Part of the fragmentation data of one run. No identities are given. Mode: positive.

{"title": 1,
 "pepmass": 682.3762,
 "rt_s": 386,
 "mz_array": [70.066, 86.097, 116.070, 147.077, 215.139, 217.134, 226.156, 227.104, 229.154, 230.113, 244.130, 245.131, 440.252, 561.342, 682.377],
 "intensity_array": [169, 36, 33, 162, 50, 52, 101, 61, 62, 40, 1000, 150, 45, 44, 249]}

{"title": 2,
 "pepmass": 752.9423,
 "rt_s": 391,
 "mz_array": [70.066, 72.081, 86.097, 126.054, 183.149, 211.144, 215.139, 229.155, 230.115, 233.128, 234.130, 244.128, 263.140, 264.143, 326.209, 360.192, 361.196, 459.262, 750.385, 750.448, 750.949, 751.441, 752.943],
 "intensity_array": [139, 32, 45, 35, 49, 49, 143, 93, 38, 68, 30, 39, 311, 45, 156, 1000, 242, 49, 72, 87, 82, 98, 219]}

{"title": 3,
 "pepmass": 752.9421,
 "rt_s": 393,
 "mz_array": [70.065, 183.150, 195.113, 211.145, 215.139, 229.155, 263.140, 264.143, 326.208, 360.193, 361.196, 459.261, 750.446, 751.442, 752.943],
 "intensity_array": [84, 35, 33, 41, 68, 54, 291, 45, 74, 1000, 202, 36, 39, 44, 183]}

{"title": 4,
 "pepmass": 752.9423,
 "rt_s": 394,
 "mz_array": [70.065, 215.139, 229.154, 263.139, 264.143, 326.209, 360.192, 361.196, 362.199, 459.261, 751.440, 752.942],
 "intensity_array": [66, 34, 31, 267, 35, 44, 1000, 203, 30, 42, 37, 158]}

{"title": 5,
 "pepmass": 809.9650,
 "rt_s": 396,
 "mz_array": [70.065, 72.081, 195.114, 200.139, 215.139, 228.136, 229.155, 230.115, 244.129, 263.140, 301.250, 360.193, 361.196, 473.279, 809.965],
 "intensity_array": [90, 40, 47, 59, 136, 39, 69, 54, 53, 269, 127, 1000, 209, 119, 314]}

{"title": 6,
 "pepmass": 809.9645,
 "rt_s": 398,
 "mz_array": [70.065, 200.140, 215.140, 229.155, 244.129, 263.139, 264.142, 301.249, 360.193, 361.196, 459.260, 809.965],
 "intensity_array": [65, 44, 87, 75, 42, 229, 33, 62, 1000, 223, 32, 256]}

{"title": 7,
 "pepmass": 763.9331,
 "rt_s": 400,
 "mz_array": [70.066, 86.097, 116.072, 183.149, 186.124, 211.145, 229.156, 230.113, 231.116, 244.130, 263.140, 360.193, 361.194, 707.393, 707.893, 752.939, 753.445, 761.427, 763.933],
 "intensity_array": [225, 70, 52, 124, 135, 103, 327, 292, 56, 86, 196, 473, 88, 101, 92, 68, 62, 109, 1000]}

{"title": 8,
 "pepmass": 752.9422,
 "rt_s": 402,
 "mz_array": [70.065, 263.139, 264.142, 360.192, 361.195, 459.261, 752.942],
 "intensity_array": [47, 278, 39, 1000, 218, 36, 107]}

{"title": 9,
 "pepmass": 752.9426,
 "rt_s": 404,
 "mz_array": [70.065, 263.139, 264.142, 360.192, 361.195, 459.261, 752.942],
 "intensity_array": [45, 270, 45, 1000, 213, 39, 107]}

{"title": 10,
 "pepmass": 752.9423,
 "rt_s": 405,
 "mz_array": [70.065, 263.139, 264.142, 360.192, 361.195, 459.261, 752.943],
 "intensity_array": [48, 265, 40, 1000, 214, 42, 101]}

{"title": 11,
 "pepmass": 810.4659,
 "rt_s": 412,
 "mz_array": [70.065, 200.140, 229.156, 263.140, 264.143, 360.192, 361.196, 459.264, 810.465],
 "intensity_array": [52, 34, 32, 214, 33, 1000, 182, 34, 180]}

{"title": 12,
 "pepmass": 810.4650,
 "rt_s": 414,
 "mz_array": [70.066, 200.141, 229.157, 263.140, 264.144, 360.193, 361.196, 459.261, 810.462],
 "intensity_array": [46, 33, 36, 234, 41, 1000, 219, 31, 187]}

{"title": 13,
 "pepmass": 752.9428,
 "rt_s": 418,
 "mz_array": [70.065, 263.139, 264.142, 360.192, 361.195, 459.259, 752.942],
 "intensity_array": [57, 296, 52, 1000, 208, 34, 123]}

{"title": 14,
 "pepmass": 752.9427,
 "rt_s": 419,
 "mz_array": [70.065, 263.139, 264.143, 360.191, 361.194, 459.260, 752.941],
 "intensity_array": [54, 273, 41, 1000, 216, 38, 137]}

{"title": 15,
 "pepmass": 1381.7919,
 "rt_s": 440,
 "mz_array": [227.102, 344.182, 345.184, 472.242, 583.325, 926.499, 927.501, 1036.096, 1036.597, 1037.099, 1037.600, 1038.103, 1145.695, 1146.696],
 "intensity_array": [36, 932, 169, 54, 64, 135, 85, 888, 1000, 632, 252, 94, 135, 75]}

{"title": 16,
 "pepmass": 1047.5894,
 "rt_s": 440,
 "mz_array": [70.066, 183.150, 211.144, 227.103, 245.113, 247.128, 308.196, 344.182, 345.186, 472.243, 583.323, 751.435, 926.500, 990.542, 991.048, 991.547, 1036.096, 1036.597, 1037.099, 1037.601, 1038.098, 1044.598, 1047.589],
 "intensity_array": [20, 37, 57, 45, 38, 17, 21, 371, 64, 28, 32, 19, 29, 49, 45, 32, 140, 202, 143, 77, 29, 23, 1000]}

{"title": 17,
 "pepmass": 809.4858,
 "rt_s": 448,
 "mz_array": [70.066, 245.129, 279.171, 342.182, 376.224, 473.277, 474.280, 475.283, 572.346, 809.484],
 "intensity_array": [31, 35, 30, 46, 107, 1000, 276, 44, 45, 247]}

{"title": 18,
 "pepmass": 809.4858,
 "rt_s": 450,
 "mz_array": [70.065, 245.129, 342.181, 360.192, 376.223, 473.276, 474.280, 475.282, 572.346, 809.484],
 "intensity_array": [34, 43, 56, 30, 109, 1000, 280, 48, 48, 260]}

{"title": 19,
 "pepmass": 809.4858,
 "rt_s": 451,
 "mz_array": [245.128, 342.181, 376.222, 473.275, 474.279, 475.281, 572.345, 809.482],
 "intensity_array": [42, 50, 110, 1000, 280, 45, 48, 251]}

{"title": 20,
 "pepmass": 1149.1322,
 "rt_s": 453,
 "mz_array": [227.103, 280.202, 308.195, 344.182, 345.184, 472.242, 583.325, 584.332, 926.498, 927.503, 1032.610, 1149.134],
 "intensity_array": [83, 50, 41, 741, 128, 47, 119, 40, 179, 93, 55, 1000]}

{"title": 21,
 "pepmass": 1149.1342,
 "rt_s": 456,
 "mz_array": [227.103, 280.202, 344.181, 345.185, 409.243, 436.218, 472.238, 583.325, 584.325, 638.349, 926.499, 927.501, 1149.133],
 "intensity_array": [75, 29, 712, 101, 36, 32, 54, 91, 39, 27, 153, 88, 1000]}

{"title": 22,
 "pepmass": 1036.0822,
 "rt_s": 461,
 "mz_array": [70.065, 227.103, 245.114, 246.116, 247.124, 308.196, 342.181, 344.182, 345.186, 355.162, 373.172, 409.247, 455.269, 537.302, 583.325, 584.328, 638.351, 827.429, 828.432, 926.497, 930.018, 930.523, 1032.609, 1033.613, 1036.081],
 "intensity_array": [36, 82, 1000, 105, 42, 45, 61, 475, 94, 38, 54, 50, 50, 37, 183, 64, 74, 172, 96, 68, 54, 58, 108, 56, 857]}

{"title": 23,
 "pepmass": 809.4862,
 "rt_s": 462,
 "mz_array": [70.065, 72.081, 120.081, 195.113, 197.129, 211.145, 217.133, 245.128, 279.170, 342.182, 360.194, 376.224, 473.277, 474.280, 475.282, 572.345, 809.485],
 "intensity_array": [63, 41, 38, 35, 31, 39, 34, 68, 45, 75, 42, 144, 1000, 287, 51, 34, 307]}

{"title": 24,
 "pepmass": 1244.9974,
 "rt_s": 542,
 "mz_array": [346.208, 445.277, 1244.995],
 "intensity_array": [67, 49, 1000]}

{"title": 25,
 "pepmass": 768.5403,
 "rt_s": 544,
 "mz_array": [376.259, 377.262, 393.284, 394.286, 395.231, 398.240],
 "intensity_array": [1000, 221, 346, 100, 34, 656]}

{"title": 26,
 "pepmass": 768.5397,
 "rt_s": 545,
 "mz_array": [376.258, 377.262, 393.285, 394.286, 398.240, 582.856],
 "intensity_array": [1000, 214, 322, 95, 626, 30]}

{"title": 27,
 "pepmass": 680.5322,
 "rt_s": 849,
 "mz_array": [231.143, 350.258, 350.760, 351.263, 353.266, 354.269, 515.395, 515.898, 516.398],
 "intensity_array": [85, 376, 135, 35, 1000, 156, 242, 171, 50]}

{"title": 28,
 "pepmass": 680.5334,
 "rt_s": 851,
 "mz_array": [231.143, 350.258, 350.760, 351.261, 353.266, 354.270, 515.396, 515.897, 516.399],
 "intensity_array": [80, 460, 190, 48, 1000, 164, 252, 154, 53]}

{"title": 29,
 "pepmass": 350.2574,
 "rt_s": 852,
 "mz_array": [85.102, 95.085, 112.028, 131.001, 149.012, 223.049, 231.143, 239.237, 295.195, 313.206, 313.272, 331.216, 350.257],
 "intensity_array": [67, 92, 153, 453, 83, 85, 213, 208, 261, 195, 252, 154, 1000]}

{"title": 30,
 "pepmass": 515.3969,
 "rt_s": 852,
 "mz_array": [85.102, 95.086, 112.028, 131.001, 223.049, 231.143, 295.194, 313.206, 331.216, 350.258, 350.760, 351.260, 387.242, 515.395],
 "intensity_array": [59, 49, 328, 138, 187, 425, 203, 111, 58, 1000, 369, 106, 146, 390]}

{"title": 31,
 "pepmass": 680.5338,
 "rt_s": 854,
 "mz_array": [231.143, 350.258, 350.760, 351.262, 353.266, 354.270, 515.396, 515.898, 516.399],
 "intensity_array": [90, 460, 217, 54, 1000, 161, 251, 168, 48]}

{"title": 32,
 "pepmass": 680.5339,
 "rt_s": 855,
 "mz_array": [231.143, 350.258, 350.760, 351.260, 353.266, 354.270, 515.395, 515.897, 516.399],
 "intensity_array": [96, 547, 222, 67, 1000, 162, 241, 163, 56]}

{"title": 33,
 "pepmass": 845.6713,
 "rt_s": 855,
 "mz_array": [350.258, 350.760, 351.262, 515.395, 515.897, 516.399],
 "intensity_array": [1000, 430, 108, 463, 267, 94]}

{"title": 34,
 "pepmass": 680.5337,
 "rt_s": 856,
 "mz_array": [231.143, 350.258, 350.759, 351.261, 353.266, 354.269, 515.395, 515.897, 516.398],
 "intensity_array": [97, 516, 214, 49, 1000, 155, 239, 154, 51]}

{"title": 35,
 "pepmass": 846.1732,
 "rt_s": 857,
 "mz_array": [350.258, 350.760, 351.260, 515.396, 515.898, 516.399],
 "intensity_array": [1000, 417, 107, 402, 275, 101]}

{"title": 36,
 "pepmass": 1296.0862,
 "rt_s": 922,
 "mz_array": [637.307, 638.310, 659.287, 659.788, 660.292, 661.293, 975.964, 977.438, 977.939, 978.440, 978.938, 1293.605, 1296.088],
 "intensity_array": [72, 37, 1000, 41, 303, 61, 36, 287, 304, 154, 77, 63, 415]}

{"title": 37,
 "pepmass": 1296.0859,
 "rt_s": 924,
 "mz_array": [637.306, 638.311, 659.289, 659.789, 660.293, 661.295, 975.459, 977.435, 977.938, 978.440, 978.941, 1293.608, 1294.103, 1296.089],
 "intensity_array": [85, 37, 1000, 33, 314, 77, 51, 226, 268, 162, 56, 77, 55, 400]}

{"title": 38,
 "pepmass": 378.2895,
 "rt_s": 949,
 "mz_array": [95.086, 112.028, 131.002, 267.268, 323.223, 341.237, 341.306, 342.309, 378.289],
 "intensity_array": [144, 185, 273, 297, 194, 198, 386, 189, 1000]}

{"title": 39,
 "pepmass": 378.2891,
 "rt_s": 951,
 "mz_array": [112.029, 131.001, 267.269, 323.225, 341.236, 341.305, 378.288],
 "intensity_array": [166, 274, 244, 190, 150, 333, 1000]}

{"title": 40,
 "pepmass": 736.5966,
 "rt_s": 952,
 "mz_array": [245.159, 378.290, 378.791, 381.298, 382.301, 557.442, 557.944, 558.447],
 "intensity_array": [33, 243, 106, 1000, 191, 127, 91, 41]}

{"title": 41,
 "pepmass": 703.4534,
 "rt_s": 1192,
 "mz_array": [119.085, 703.453],
 "intensity_array": [23, 1000]}

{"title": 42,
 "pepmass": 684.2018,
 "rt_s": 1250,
 "mz_array": [73.047, 147.065, 148.065, 149.044, 207.031, 208.031, 221.084, 222.084, 223.064, 225.042, 239.095, 266.999, 281.050, 282.052, 285.009, 299.061, 341.017, 342.018, 343.014, 355.070, 356.071, 359.029, 360.028, 400.984, 429.089, 430.088, 431.086, 684.200],
 "intensity_array": [1000, 729, 86, 451, 471, 87, 831, 170, 119, 402, 281, 385, 334, 82, 209, 193, 862, 211, 136, 447, 122, 529, 141, 115, 572, 214, 96, 997]}

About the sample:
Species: Burkholderia
Acquired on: impact
Preparation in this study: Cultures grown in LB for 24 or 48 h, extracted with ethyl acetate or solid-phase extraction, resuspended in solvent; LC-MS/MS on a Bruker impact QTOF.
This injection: time: 48 h; extract: solid-phase extraction; medium: LB
Title: Burkholderia trimethoprim LB
Keywords: Burkholderia, Trimethoprim
